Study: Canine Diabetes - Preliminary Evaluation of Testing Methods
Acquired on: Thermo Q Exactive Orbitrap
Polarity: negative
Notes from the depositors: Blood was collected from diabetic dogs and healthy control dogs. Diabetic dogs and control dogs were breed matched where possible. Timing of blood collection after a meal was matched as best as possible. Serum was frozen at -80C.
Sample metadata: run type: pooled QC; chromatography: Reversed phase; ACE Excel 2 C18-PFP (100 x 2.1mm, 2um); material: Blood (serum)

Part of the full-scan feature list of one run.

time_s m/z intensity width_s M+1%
511 231.7080 8.2e4 2 -
511 531.1177 5.0e4 3 -
511 370.9458 4.6e4 1 -
511 384.0226 2.1e5 3 -
511 332.0084 1.1e5 2 -
511 247.9056 6.0e4 3 -
511 399.9950 4.7e4 3 -
511 294.0577 3.9e4 3 -
511 296.0527 4.3e4 2 -
511 352.0124 4.0e4 3 -
512 312.0240 7.4e4 2 -
512 452.0097 4.5e4 2 -
512 390.0382 5.7e4 2 -
512 123.0201 3.1e4 19 -
512 445.9921 3.0e4 1 -
512 361.2230 1.3e5 2 20
512 158.8467 1.2e5 1 -
512 170.8334 8.5e4 1 -
512 172.8305 7.2e4 1 -
512 166.8330 7.0e4 1 -
512 168.8361 5.9e4 1 -
512 161.8423 4.6e4 1 -
512 187.8608 3.9e4 1 -
512 243.1133 1.7e5 2 17
512 172.8678 1.7e5 1 -
512 126.8811 1.3e5 1 -
512 128.8781 7.3e4 1 -
513 121.9441 5.5e4 85 -
513 230.9557 5.4e4 14 -
513 84.0086 4.8e4 22 -
513 180.8996 1.1e5 141 -
513 170.9442 9.8e4 140 -
513 92.9276 6.9e4 7 -
513 166.9243 1.8e5 141 -
513 121.0295 1.6e5 16 5
513 164.9569 9.9e4 141 -
513 92.9745 4.2e4 6 -
513 115.0148 3.4e4 140 -
514 94.9247 4.6e4 2 -
514 195.0637 1.1e5 4 12
514 257.0342 3.8e4 3 -
515 98.0244 7.0e4 10 -
515 156.8954 3.5e4 129 -
515 96.9598 4.7e4 136 -
515 84.9902 3.5e4 118 -
516 90.9799 4.6e4 84 -
516 168.9893 6.7e4 7 -
517 175.0974 7.8e4 13 -
517 212.9790 6.9e4 7 -
517 154.8986 4.8e4 108 -
517 93.0074 1.1e5 2 -
517 182.8963 3.3e4 140 -
518 92.9744 3.5e4 1 -
518 277.0326 4.3e4 2 -
519 361.2230 1.9e5 2 21
520 103.0147 3.4e4 60 -
521 92.9276 6.8e4 3 -
522 98.0244 6.5e4 3 -
523 145.0869 3.4e4 14 -
523 429.2100 4.0e4 3 29
524 217.1080 6.5e4 3 14
524 261.1340 3.9e4 2 -
524 98.0244 7.3e4 1 4
524 187.0976 4.0e4 7 -
525 182.9884 2.3e5 27 -
525 93.0074 1.1e5 8 -
525 98.0244 7.2e4 1 -
525 127.0764 4.3e4 6 7
525 239.0536 3.7e4 7 -
526 91.0271 3.9e4 10 -
526 343.0887 4.3e4 2 21
527 279.1349 8.1e4 2 16
527 228.9938 6.8e4 23 -
527 157.0870 4.0e4 17 -
528 93.0074 1.1e5 2 -
528 98.0244 7.0e4 4 -
528 481.2653 4.1e4 2 -
528 226.9275 3.3e4 106 -
529 92.9276 6.7e4 8 -
529 94.9247 4.7e4 3 -
529 160.9761 3.0e4 140 -
530 92.9745 4.2e4 12 -
530 98.0244 6.5e4 1 5
531 94.9247 4.5e4 2 -
532 201.1132 6.5e4 3 14
532 90.9813 3.9e4 5 -
533 93.0074 1.1e5 5 -
533 259.1184 3.1e4 2 -
533 261.1341 1.9e5 2 14
533 372.9011 4.0e4 137 -
534 92.9745 4.2e4 8 -
536 361.2230 1.6e5 3 18
536 92.9275 6.5e4 1 -
536 98.0244 6.7e4 5 -
537 94.9247 4.7e4 5 -
538 93.0074 1.2e5 13 -
539 98.0244 6.5e4 1 -
539 185.0818 3.2e4 5 -
540 231.1236 5.5e4 2 11
541 98.0244 5.8e4 2 -
